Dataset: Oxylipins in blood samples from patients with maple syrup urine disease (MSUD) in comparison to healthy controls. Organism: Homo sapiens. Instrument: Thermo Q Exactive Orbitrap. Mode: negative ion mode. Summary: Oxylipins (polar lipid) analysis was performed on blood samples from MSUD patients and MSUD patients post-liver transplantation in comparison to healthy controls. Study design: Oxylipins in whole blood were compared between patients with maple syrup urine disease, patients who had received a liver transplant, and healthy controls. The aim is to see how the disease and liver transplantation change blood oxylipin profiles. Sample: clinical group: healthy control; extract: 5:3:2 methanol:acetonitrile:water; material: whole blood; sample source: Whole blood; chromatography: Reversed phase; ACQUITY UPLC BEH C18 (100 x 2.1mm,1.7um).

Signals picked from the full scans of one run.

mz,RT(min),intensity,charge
418.129,0.87,9.9e5,-
135.028,0.87,8.5e5,-
443.125,0.87,8.1e5,-
346.000,0.87,7.1e5,-
715.801,0.87,6.7e5,2
195.050,0.87,6.0e5,-
111.019,0.87,5.7e5,-
139.050,0.87,5.4e5,-
179.057,0.88,2.0e6,1
146.982,0.88,8.2e5,-
146.045,0.88,7.9e5,-
215.067,0.88,7.4e5,-
215.032,0.88,7.2e5,-
106.040,0.88,8.5e6,-
166.061,0.88,6.4e5,-
233.078,0.88,6.4e5,-
154.061,0.88,5.9e5,-
342.000,0.89,2.3e6,1
134.893,0.89,1.5e6,-
329.040,0.89,1.4e6,1
168.990,0.89,7.7e5,-
259.023,0.89,5.8e5,-
124.006,0.89,5.6e5,-
348.001,0.89,5.6e6,-
369.006,0.89,5.2e6,1
344.998,0.89,4.2e6,-
352.997,0.89,1.4e6,-
367.010,0.89,6.1e5,-
368.009,0.89,5.4e5,-
347.004,0.90,1.2e6,-
354.994,0.90,7.8e5,-
565.048,0.90,5.5e5,1
338.989,0.90,9.7e6,1
302.908,0.90,1.3e6,-
346.993,0.90,9.0e5,-
426.023,0.91,4.8e6,-
115.039,0.91,2.6e6,1
313.066,0.91,1.7e6,-
354.062,0.91,6.5e5,-
184.985,0.91,1.2e6,-
181.050,0.91,1.0e6,1
197.807,0.91,6.2e5,-
389.051,0.91,5.6e5,-
186.055,0.92,8.5e5,-
360.971,0.92,6.9e5,-
363.120,0.93,6.6e5,1
106.040,0.94,9.5e6,1
109.039,0.94,3.8e6,1
122.035,0.94,1.9e6,-
136.050,0.94,1.9e6,1
148.051,0.94,1.8e6,1
163.062,0.94,1.4e6,-
142.065,0.94,1.4e6,-
132.055,0.94,1.3e6,-
125.034,0.94,1.1e6,-
130.040,0.94,1.1e6,-
145.051,0.94,1.1e6,-
134.035,0.94,1.0e6,-
107.024,0.94,9.4e5,-
124.050,0.94,9.0e5,-
107.035,0.94,8.8e5,-
110.035,0.94,8.2e5,-
127.050,0.94,7.9e5,-
121.051,0.94,7.4e5,-
137.034,0.94,6.6e5,-
164.046,0.94,6.6e5,-
138.066,0.94,6.1e5,-
152.045,0.94,5.5e5,-
113.034,0.94,5.4e5,-
189.077,0.94,5.4e5,-
150.066,0.94,1.5e6,-
120.055,0.94,1.1e6,-
121.039,0.94,9.5e5,-
140.045,0.94,8.0e5,-
175.062,0.94,7.0e5,-
162.066,0.94,6.7e5,-
285.990,0.94,6.5e5,-
118.040,0.94,5.8e5,-
166.974,0.97,3.9e6,-
164.082,0.97,9.2e5,-
166.098,0.97,6.4e5,-
158.978,0.97,5.6e5,-
264.952,1.00,3.8e7,1
138.055,1.01,1.0e7,1
182.045,1.01,1.6e6,1
123.031,1.01,6.0e5,-
190.054,1.03,2.6e6,-
125.071,1.03,8.5e5,-
143.070,1.07,1.5e6,1
117.054,1.07,4.6e6,1
188.986,1.07,2.1e6,1
159.065,1.08,8.9e5,-
377.136,1.09,1.1e6,1
172.991,1.10,3.3e6,1
426.190,1.10,5.8e5,1
263.104,1.11,1.1e6,1
351.998,1.14,6.0e5,-
116.927,1.14,7.4e6,-
286.934,1.14,3.4e6,1
212.002,1.14,2.2e6,1
129.054,1.17,6.9e6,1
359.125,1.17,1.2e6,1
224.056,1.17,1.0e6,1
178.050,1.19,9.3e5,-
420.181,1.21,7.9e5,1
246.941,1.23,5.6e5,-
363.869,1.31,1.1e6,-
113.071,1.32,9.2e5,-
140.071,1.32,6.6e5,-
208.061,1.36,7.8e5,1
126.055,1.45,7.3e5,-
127.086,1.45,6.7e5,-
121.028,1.46,1.8e6,-
155.082,1.47,1.1e6,-
173.081,1.53,5.5e5,-
131.070,1.57,6.6e5,-
187.006,1.58,1.7e7,1
116.927,1.58,7.5e6,-
462.192,1.58,2.0e6,-
194.093,1.69,5.6e5,-
106.040,1.72,7.2e6,-
178.098,1.72,1.3e6,-
145.051,1.73,6.1e5,-
116.927,1.74,8.0e6,-
123.055,1.74,8.6e5,-
106.040,1.79,6.8e6,-
163.062,1.79,7.8e5,-
116.927,1.84,8.2e6,-
116.927,1.88,8.7e6,-
117.927,1.88,1.0e6,-
146.960,1.88,5.6e5,-
359.125,1.93,1.1e7,1
130.086,1.93,6.7e5,1
381.107,1.93,7.8e5,1
202.090,1.94,2.7e6,1
270.078,1.94,6.7e5,1
434.197,1.94,3.6e6,1
254.067,1.97,8.7e5,1
171.102,1.99,1.0e6,1
144.044,2.03,2.7e6,1
238.072,2.05,2.6e6,1
617.738,2.05,5.7e5,2
492.203,2.07,1.4e6,1
460.176,2.07,2.7e7,1
482.158,2.07,2.3e6,1
306.077,2.07,8.3e5,1
187.097,2.09,5.4e6,1
432.181,2.09,3.0e6,1
476.208,2.09,1.7e6,1
143.070,2.09,9.9e5,1
488.208,2.09,7.6e5,-
516.202,2.11,1.1e6,1
474.192,2.11,6.6e5,1
582.269,2.15,7.1e5,1
183.102,2.16,6.9e5,1
693.869,2.17,6.9e5,2
313.120,2.18,4.7e6,1
134.046,2.22,2.7e6,-
389.136,2.23,9.5e5,1
255.114,2.24,1.3e6,1
134.060,2.27,3.7e6,1
189.113,2.27,1.6e6,1
313.120,2.27,7.2e6,1
178.050,2.27,2.1e6,1
532.234,2.27,2.0e6,1
530.218,2.27,6.8e5,-
171.102,2.28,1.1e6,1
566.275,2.30,5.4e5,-
448.213,2.31,1.4e6,1
145.086,2.31,1.1e7,1
446.197,2.35,5.9e5,1
162.055,2.36,3.2e6,1
158.975,2.36,2.2e6,-
614.332,2.36,7.5e5,1
407.208,2.37,9.6e5,1
526.279,2.37,6.6e5,1
201.113,2.42,1.1e6,1
223.028,2.42,5.4e5,-
158.975,2.42,2.4e6,-
313.120,2.44,2.9e6,1
564.258,2.44,1.3e6,1
227.129,2.45,6.9e5,1
271.109,2.46,1.1e6,1
259.112,2.48,4.6e6,1
502.223,2.48,2.0e6,1
225.124,2.48,1.1e6,1
159.102,2.48,9.7e5,1
385.224,2.52,8.0e5,-
340.153,2.52,7.4e5,1
656.287,2.55,1.5e6,1
463.256,2.57,5.8e5,-
313.120,2.59,6.5e6,1
335.102,2.59,6.0e5,1
199.133,2.59,5.5e5,1
171.102,2.60,1.7e6,1
658.303,2.62,7.7e5,1
164.071,2.65,4.4e6,1
387.148,2.65,1.1e6,1
115.075,2.65,1.0e6,1
208.061,2.66,4.8e6,1
462.229,2.66,7.6e5,1
367.159,2.66,7.9e6,1
500.208,2.67,3.1e6,1
192.066,2.67,7.2e5,1
313.120,2.69,6.9e6,1
158.974,2.69,2.2e6,-
215.128,2.69,7.4e5,1
335.102,2.69,6.2e5,-
174.955,2.72,5.1e6,-
474.228,2.72,5.9e5,1
383.208,2.72,5.6e5,-
616.291,2.77,2.1e6,1
369.174,2.77,1.5e6,1
158.976,2.78,2.2e6,-
242.176,2.79,3.9e6,1
159.102,2.79,7.8e5,1
474.228,2.79,6.8e5,1
157.086,2.81,1.1e6,1
369.229,2.82,1.3e6,1
514.285,2.84,2.4e6,1
397.206,2.84,5.8e5,1
213.113,2.85,2.7e6,1
141.091,2.85,6.6e5,1
158.975,2.88,2.2e6,-
445.245,2.89,1.8e6,1
171.102,2.89,1.2e6,1
548.263,2.91,9.6e5,1
670.302,2.91,7.9e5,1
127.112,2.91,6.8e5,1
221.082,2.93,1.1e6,1
369.174,2.93,4.2e6,1
367.213,2.94,1.3e6,1
267.114,2.95,1.4e6,1
173.117,2.96,1.4e6,1
327.218,3.01,1.7e6,1
185.118,3.01,5.6e5,1
659.172,3.03,1.5e6,1
329.234,3.03,4.6e6,1
267.114,3.03,2.9e6,1
116.927,3.04,5.1e6,-
229.144,3.05,1.0e6,1
596.321,3.07,7.8e5,1
239.092,3.09,1.4e6,1
464.302,3.13,1.0e7,1
532.289,3.13,9.8e5,1
630.307,3.25,9.0e5,1
446.292,3.26,5.7e5,1
548.263,3.28,1.0e6,1
173.117,3.31,7.3e5,1
498.290,3.34,2.1e6,1
116.927,3.36,5.1e6,-
174.955,3.36,5.0e6,1
189.007,3.36,1.2e6,1
162.892,3.36,6.7e5,-
239.059,3.37,1.6e7,1
223.028,3.37,9.8e6,-
240.058,3.37,2.0e6,1
185.118,3.37,1.4e6,1
224.027,3.37,1.3e6,1
395.244,3.37,6.3e5,1
158.975,3.38,2.2e6,-
112.984,3.38,2.2e6,-
311.223,3.38,1.1e6,1
225.025,3.38,1.0e6,-
255.631,3.41,1.1e6,2
512.269,3.42,9.7e5,1
243.160,3.43,6.4e5,1
267.114,3.46,1.8e6,-
449.150,3.46,6.8e5,1
116.927,3.48,4.8e6,-
311.223,3.48,9.4e5,1
351.218,3.50,2.6e6,1
498.290,3.54,1.6e6,1
309.207,3.54,1.2e6,1
134.046,3.60,1.6e6,-
353.234,3.61,9.6e5,1
447.135,3.63,1.9e6,1
309.208,3.64,8.0e5,1
516.294,3.69,8.6e5,1
449.150,3.69,7.6e5,1
448.307,3.70,9.7e6,1
351.218,3.71,3.9e6,1
143.107,3.72,6.9e5,1
578.310,3.72,6.1e5,1
293.176,3.73,2.2e6,1
459.203,3.73,2.1e6,1
580.326,3.73,1.3e6,1
211.134,3.73,8.6e5,1
411.239,3.73,5.6e5,1
335.223,3.76,1.1e6,1
490.258,3.76,7.7e5,1
492.274,3.77,2.1e6,1
187.133,3.77,1.2e6,1
532.268,3.80,8.5e5,1
448.307,3.81,7.0e6,1
516.294,3.81,6.4e5,1
516.273,3.82,1.8e6,1
459.203,3.83,3.8e6,1
313.239,3.84,2.0e6,1
490.258,3.84,6.3e5,1
194.082,3.85,1.2e6,1
267.124,3.85,2.9e6,1
379.249,3.85,7.0e5,1
167.143,3.85,6.3e5,1
351.218,3.86,1.5e6,1
494.289,3.87,1.4e6,1
158.974,3.87,2.4e6,-
431.184,3.89,7.3e6,1
421.156,3.89,5.9e5,1
311.223,3.90,1.5e7,1
379.210,3.90,1.2e6,1
516.273,3.91,1.5e6,1
507.224,3.95,1.9e6,1
582.342,3.95,7.1e5,1
335.223,3.98,2.2e6,1
494.289,3.98,4.3e6,1
478.294,3.98,1.5e6,1
516.273,3.99,9.8e5,1
309.207,3.99,9.2e5,1
538.279,3.99,5.8e5,1
492.274,4.00,7.7e5,1
157.122,4.01,2.2e6,1
313.079,4.02,1.1e6,-
544.305,4.04,8.6e5,1
350.210,4.08,1.2e6,1
480.310,4.08,7.1e5,1
233.155,4.10,5.8e5,1
478.294,4.12,2.6e6,1
248.080,4.12,1.5e6,2
295.228,4.12,1.1e6,1
391.286,4.12,9.9e5,1
279.233,4.12,1.2e6,1
269.212,4.12,1.1e6,1
468.333,4.13,1.6e6,1
516.273,4.13,1.1e6,1
277.145,4.14,7.1e5,1
534.985,4.16,6.4e5,1
339.254,4.17,6.6e5,1
376.226,4.20,2.7e6,1
158.975,4.22,2.3e6,-
115.919,4.22,1.1e6,-
315.254,4.22,7.4e5,1
544.305,4.26,5.6e5,1
171.138,4.27,8.5e5,1
311.223,4.27,5.5e5,1
512.300,4.28,9.9e5,1
444.333,4.29,3.0e6,1
255.233,4.29,2.4e6,1
512.321,4.29,9.2e5,1
295.228,4.30,7.5e6,1
293.213,4.30,2.7e6,1
271.228,4.30,1.1e6,1
586.315,4.32,1.2e6,1
317.212,4.33,1.7e6,1
265.148,4.34,9.2e6,1
319.228,4.34,3.3e6,1
297.153,4.35,7.8e6,1
470.349,4.36,3.5e6,1
281.249,4.36,2.6e6,1
538.336,4.36,9.3e5,1
498.263,4.37,1.7e6,1
512.299,4.38,6.5e6,1
580.287,4.38,6.2e5,1
165.040,4.38,6.2e5,1
562.315,4.39,1.0e6,1
158.975,4.40,2.5e6,-
544.306,4.40,7.1e5,1
297.243,4.41,1.7e7,1
365.231,4.41,1.0e6,1
271.228,4.42,7.1e5,1
116.927,4.43,3.3e6,-
112.984,4.43,1.5e6,-
424.247,4.44,1.7e6,1
319.228,4.46,2.7e6,1
116.927,4.47,3.2e6,-
538.315,4.48,3.6e6,1
588.331,4.50,3.2e6,1
524.278,4.52,1.2e6,-
526.315,4.52,7.1e5,1
612.331,4.53,2.1e6,1
556.326,4.53,8.0e5,1
564.331,4.53,9.8e6,1
632.319,4.53,9.6e5,1
116.927,4.54,3.3e6,-
309.174,4.54,1.8e6,1
450.263,4.54,1.7e6,1
446.229,4.56,2.2e6,1
365.231,4.56,1.1e6,1
378.242,4.57,3.0e7,1
297.243,4.57,2.9e7,1
757.491,4.57,8.1e5,1
500.278,4.58,8.0e6,1
295.228,4.58,7.7e6,1
588.331,4.58,1.4e7,1
578.302,4.58,5.8e5,1
656.319,4.59,1.0e6,1
524.278,4.60,5.8e6,1
311.169,4.60,1.9e7,1
116.927,4.60,3.1e6,-
476.278,4.60,2.8e6,1
